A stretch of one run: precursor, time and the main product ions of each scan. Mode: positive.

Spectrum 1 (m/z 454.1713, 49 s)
[71.0854, 1]
[96.9215, 1]
[140.1431, 1]
[210.1850, 2]
[227.2104, 1]
[285.3345, 2]
[296.3302, 1]
[324.3613, 1]
[436.4838, 2]
[454.1697, 100]

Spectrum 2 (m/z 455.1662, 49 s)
[98.9187, 4]
[209.2379, 4]
[226.2168, 4]
[227.2126, 4]
[324.3624, 5]
[337.1049, 4]
[362.6606, 4]
[436.4871, 6]
[437.4896, 7]
[455.1673, 100]

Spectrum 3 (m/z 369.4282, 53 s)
[171.1165, 20]
[183.1166, 2]
[200.2370, 2]
[201.2401, 1]
[255.2101, 10]
[284.2366, 29]
[312.2679, 23]
[324.3329, 1]
[328.3844, 2]
[369.4276, 100]

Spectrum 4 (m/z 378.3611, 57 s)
[112.8956, 34]
[114.8933, 10]
[118.9805, 5]
[148.8179, 4]
[229.9276, 6]
[262.8878, 4]
[284.3303, 100]
[332.2340, 5]
[369.9439, 5]

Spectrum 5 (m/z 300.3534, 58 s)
[74.9563, 3]
[76.9275, 2]
[152.9214, 3]
[192.9014, 3]
[202.2192, 3]
[225.0697, 3]
[282.3145, 19]
[300.3527, 100]

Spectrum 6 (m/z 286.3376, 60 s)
[112.8953, 10]
[154.0419, 4]
[240.7513, 3]
[268.2994, 4]
[286.3371, 100]

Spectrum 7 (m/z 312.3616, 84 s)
[71.0853, 5]
[99.8714, 5]
[112.8954, 6]
[279.3041, 7]
[312.3617, 100]

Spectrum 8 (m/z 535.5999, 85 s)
[149.0445, 2]
[167.0552, 3]
[202.1794, 3]
[281.0507, 2]
[284.3310, 4]
[299.0612, 17]
[344.9750, 3]
[415.0359, 2]
[503.1074, 2]
[535.5995, 100]

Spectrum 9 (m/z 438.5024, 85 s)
[102.0913, 11]
[202.1798, 100]
[438.5024, 36]

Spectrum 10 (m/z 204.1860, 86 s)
[61.9174, 4]
[84.0806, 10]
[85.0647, 7]
[85.0840, 5]
[86.0681, 8]
[102.0914, 39]
[103.0946, 43]
[104.0950, 24]
[104.0988, 5]
[204.1859, 100]

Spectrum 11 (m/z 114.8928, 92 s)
[60.9963, 28]
[69.0698, 50]
[72.0806, 100]
[74.0963, 97]
[79.0540, 98]
[96.0806, 91]

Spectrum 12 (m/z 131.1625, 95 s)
[70.0651, 5]
[74.0962, 10]
[75.0997, 19]
[87.0914, 11]
[88.0757, 5]
[131.1621, 100]

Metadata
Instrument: Thermo Fusion
Run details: run type: standard; material: metabolite standards; method: positive ion mode
Study: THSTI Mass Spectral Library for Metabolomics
